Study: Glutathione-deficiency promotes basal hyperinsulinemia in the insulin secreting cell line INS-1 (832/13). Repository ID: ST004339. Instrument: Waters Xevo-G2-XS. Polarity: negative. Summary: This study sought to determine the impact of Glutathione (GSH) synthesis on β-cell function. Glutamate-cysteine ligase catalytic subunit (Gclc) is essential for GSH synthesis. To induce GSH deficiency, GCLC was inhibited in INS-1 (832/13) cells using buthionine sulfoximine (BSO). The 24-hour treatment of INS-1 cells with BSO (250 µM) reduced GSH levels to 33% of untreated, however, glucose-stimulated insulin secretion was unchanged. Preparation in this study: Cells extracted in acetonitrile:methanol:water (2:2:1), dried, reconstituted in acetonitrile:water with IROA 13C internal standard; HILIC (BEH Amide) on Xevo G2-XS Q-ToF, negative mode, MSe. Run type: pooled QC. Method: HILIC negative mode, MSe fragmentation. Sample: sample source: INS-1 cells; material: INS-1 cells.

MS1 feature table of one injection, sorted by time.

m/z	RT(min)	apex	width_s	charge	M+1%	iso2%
414.057	4.35	1.1e4	5	-	-	-
953.841	4.35	6.8e3	7	-	-	-
801.914	4.35	6.1e3	7	-	-	-
842.720	4.35	5.2e3	9	-	-	-
742.740	4.35	4.0e3	9	-	-	-
1051.822	4.35	3.8e3	7	-	-	-
560.799	4.35	3.2e3	10	-	-	-
942.690	4.35	2.8e3	8	-	-	-
662.775	4.35	2.6e3	9	-	-	-
672.794	4.37	3.8e4	9	1	11	51
854.736	4.37	2.7e4	8	-	-	-
952.715	4.37	2.2e4	8	1	20	70
856.732	4.37	1.9e4	8	-	-	-
717.949	4.37	1.9e4	7	1	20	45
756.758	4.37	1.5e4	9	-	-	-
574.818	4.37	1.1e4	9	-	-	-
840.719	4.37	8.6e3	9	-	-	-
758.755	4.37	8.5e3	9	-	-	-
858.729	4.37	7.6e3	8	-	-	-
815.927	4.37	6.8e3	5	-	-	-
938.697	4.37	6.4e3	9	-	-	-
660.776	4.37	6.1e3	11	-	-	-
576.819	4.37	6.0e3	9	-	-	-
1036.679	4.37	4.7e3	10	-	-	-
706.790	4.37	4.6e3	8	-	-	-
676.792	4.37	4.4e3	9	-	-	-
132.945	4.37	4.4e3	10	-	-	-
314.883	4.37	3.9e3	6	-	-	-
760.752	4.37	3.5e3	9	-	-	-
866.786	4.37	3.4e3	8	-	-	-
480.943	4.37	3.3e3	9	-	-	-
844.711	4.37	3.3e3	9	-	-	-
611.019	4.37	2.7e3	6	-	-	-
708.793	4.37	2.7e3	6	-	-	-
950.752	4.37	2.4e3	8	-	-	-
790.762	4.37	2.3e3	7	-	-	-
128.958	4.38	1.6e4	8	-	-	-
872.746	4.38	1.6e4	7	-	-	-
226.936	4.38	1.5e4	10	-	-	-
251.071	4.38	1.1e4	5	-	-	-
310.898	4.38	8.9e3	8	-	-	-
494.955	4.38	8.7e3	7	1	51	40
408.874	4.38	8.6e3	6	-	-	-
396.979	4.38	7.9e3	12	-	-	-
800.781	4.38	7.9e3	5	-	-	-
774.768	4.38	6.7e3	9	-	-	-
704.807	4.38	5.5e3	7	-	-	-
624.828	4.38	5.4e3	7	-	-	-
888.749	4.38	5.3e3	7	-	-	-
592.841	4.38	4.9e3	9	-	-	-
802.778	4.38	4.9e3	7	-	-	-
428.875	4.38	4.7e3	7	-	-	-
608.821	4.38	4.4e3	8	-	-	-
998.735	4.38	4.2e3	5	-	-	-
817.921	4.38	3.9e3	6	-	-	-
1096.716	4.38	3.5e3	5	-	-	-
1134.670	4.38	3.5e3	8	-	-	-
616.883	4.38	3.4e3	7	-	-	-
775.839	4.38	3.0e3	6	-	-	-
349.048	4.38	3.0e3	8	-	-	-
410.874	4.38	2.8e3	7	-	-	-
508.879	4.38	2.4e3	8	-	-	-
716.823	4.40	6.5e4	5	1	13	49
637.928	4.40	6.5e4	4	1	14	37
454.917	4.40	6.3e4	4	-	-	-
966.731	4.40	6.3e4	6	-	-	-
451.309	4.40	5.9e4	4	-	-	-
520.866	4.40	5.9e4	5	1	9	34
1078.723	4.40	5.8e4	5	1	19	82
647.130	4.40	5.7e4	4	-	-	-
735.906	4.40	5.3e4	4	-	-	-
748.852	4.40	5.0e4	4	-	-	-
1038.783	4.40	5.0e4	4	1	25	80
814.800	4.40	4.9e4	5	1	14	51
1024.770	4.40	4.8e4	4	1	22	72
770.775	4.40	4.8e4	7	1	13	59
968.729	4.40	4.8e4	7	-	-	-
552.896	4.40	4.3e4	4	-	-	-
1064.709	4.40	4.0e4	6	1	19	80
356.942	4.40	3.9e4	5	-	-	-
59.014	4.40	3.7e4	7	-	-	-
525.934	4.40	3.6e4	5	-	-	-
636.858	4.40	3.4e4	4	-	-	-
1176.699	4.40	3.4e4	4	-	-	-
343.998	4.40	3.2e4	5	1	10	19
846.828	4.40	3.2e4	4	-	-	-
427.958	4.40	3.1e4	5	-	-	-
1178.697	4.40	3.0e4	4	1	22	43
355.134	4.40	3.0e4	4	-	-	-
886.763	4.40	2.8e4	6	-	-	-
912.776	4.40	2.7e4	4	1	19	49
1136.763	4.40	2.7e4	4	1	26	89
1122.749	4.40	2.7e4	4	-	-	-
734.833	4.40	2.6e4	5	-	-	-
737.903	4.40	2.5e4	4	-	-	-
1162.685	4.40	2.5e4	5	1	23	90
721.892	4.40	2.5e4	4	-	-	-
984.740	4.40	2.5e4	5	-	-	-
623.913	4.40	2.5e4	4	-	-	-
588.834	4.40	2.4e4	7	1	12	62
833.882	4.40	2.3e4	4	-	-	-
1124.747	4.40	2.2e4	4	-	-	-
437.116	4.40	2.2e4	4	-	-	-
832.814	4.40	2.1e4	4	-	-	-
440.901	4.40	1.8e4	6	-	-	-
1010.759	4.40	1.8e4	4	-	-	-
944.805	4.40	1.8e4	4	-	-	-
538.878	4.40	1.7e4	5	-	-	-
970.729	4.40	1.5e4	7	-	-	-
1012.754	4.40	1.4e4	4	-	-	-
1050.692	4.40	1.4e4	7	-	-	-
1108.738	4.40	1.4e4	4	1	26	78
930.791	4.40	1.4e4	4	-	-	-
1042.782	4.40	1.3e4	4	-	-	-
788.786	4.40	1.3e4	7	-	-	-
622.834	4.40	1.3e4	6	-	-	-
818.790	4.40	1.3e4	5	-	-	-
720.815	4.40	1.3e4	7	-	-	-
335.929	4.40	1.3e4	5	-	-	-
819.871	4.40	1.2e4	4	-	-	-
916.763	4.40	1.2e4	5	-	-	-
1068.704	4.40	1.2e4	6	-	-	-
328.900	4.40	1.2e4	8	-	-	-
1028.766	4.40	1.2e4	4	-	-	-
931.862	4.40	1.2e4	4	-	-	-
527.932	4.40	1.1e4	5	-	-	-
723.887	4.40	1.1e4	4	-	-	-
434.945	4.40	1.1e4	9	-	-	-
1052.689	4.40	1.1e4	8	1	22	-
342.925	4.40	1.1e4	6	-	-	-
1014.740	4.40	1.0e4	4	-	-	-
702.806	4.40	1.0e4	7	-	-	-
1148.672	4.40	1.0e4	7	1	26	86
426.878	4.40	1.0e4	8	-	-	-
1166.676	4.40	9.8e3	5	-	-	-
690.810	4.40	9.3e3	7	-	-	-
625.911	4.40	9.3e3	5	-	-	-
429.956	4.40	9.0e3	5	-	-	-
1074.757	4.40	8.9e3	4	1	34	-
1172.731	4.40	8.7e3	5	-	-	-
606.858	4.40	8.4e3	7	-	-	-
821.866	4.40	7.9e3	4	-	-	-
524.857	4.40	7.8e3	7	-	-	-
1174.732	4.40	7.8e3	5	-	-	-
917.845	4.40	7.6e3	4	-	-	-
652.871	4.40	7.3e3	5	-	-	-
139.974	4.40	7.3e3	5	-	-	-
918.758	4.40	7.2e3	5	-	-	-
329.982	4.40	7.1e3	6	-	-	-
1158.712	4.40	7.1e3	5	-	-	-
976.776	4.40	7.0e3	4	-	-	-
1060.744	4.40	7.0e3	6	-	-	-
433.905	4.40	6.9e3	5	-	-	-
1160.718	4.40	6.9e3	6	-	-	-
820.782	4.40	6.8e3	5	-	-	-
1016.734	4.40	6.8e3	5	-	-	-
630.900	4.40	6.7e3	6	-	-	-
898.761	4.40	6.4e3	5	-	-	-
1114.708	4.40	6.2e3	5	-	-	-
1062.740	4.40	6.0e3	6	-	-	-
971.798	4.40	5.8e3	4	-	-	-
532.922	4.40	5.7e3	7	-	-	-
902.746	4.40	5.5e3	7	-	-	-
707.874	4.40	5.5e3	4	-	-	-
330.897	4.40	5.4e3	8	-	-	-
722.808	4.40	5.4e3	5	-	-	-
1000.724	4.40	5.2e3	5	-	-	-
996.738	4.40	5.2e3	5	-	-	-
609.894	4.40	5.2e3	3	-	-	-
978.775	4.40	5.2e3	5	-	-	-
629.861	4.40	5.1e3	4	-	-	-
258.964	4.40	5.1e3	5	-	-	-
1094.709	4.40	4.9e3	5	-	-	-
804.771	4.40	4.9e3	6	-	-	-
973.793	4.40	4.8e3	5	-	-	-
900.761	4.40	4.8e3	5	-	-	-
1071.775	4.40	4.6e3	4	-	-	-
1182.681	4.40	4.5e3	5	-	-	-
413.943	4.40	4.4e3	6	-	-	-
904.744	4.40	4.2e3	6	-	-	-
1198.671	4.40	4.2e3	5	-	-	-
728.881	4.40	4.1e3	5	-	-	-
1152.663	4.40	3.9e3	7	-	-	-
1002.713	4.40	3.8e3	5	-	-	-
1146.706	4.40	3.5e3	6	-	-	-
1144.703	4.40	3.5e3	5	-	-	-
531.000	4.40	3.5e3	6	-	-	-
972.725	4.40	3.4e3	5	-	-	-
878.803	4.40	3.3e3	4	-	-	-
1070.700	4.40	3.1e3	5	-	-	-
1048.722	4.40	3.0e3	7	-	-	-
709.869	4.40	2.9e3	4	-	-	-
1168.677	4.40	2.8e3	6	-	-	-
920.755	4.40	2.8e3	4	-	-	-
875.822	4.40	2.7e3	5	-	-	-
518.907	4.40	2.6e3	9	-	-	-
610.816	4.40	2.6e3	7	-	-	-
398.979	4.40	2.6e3	8	-	-	-
321.911	4.40	2.4e3	5	-	-	-
714.867	4.40	2.4e3	6	-	-	-
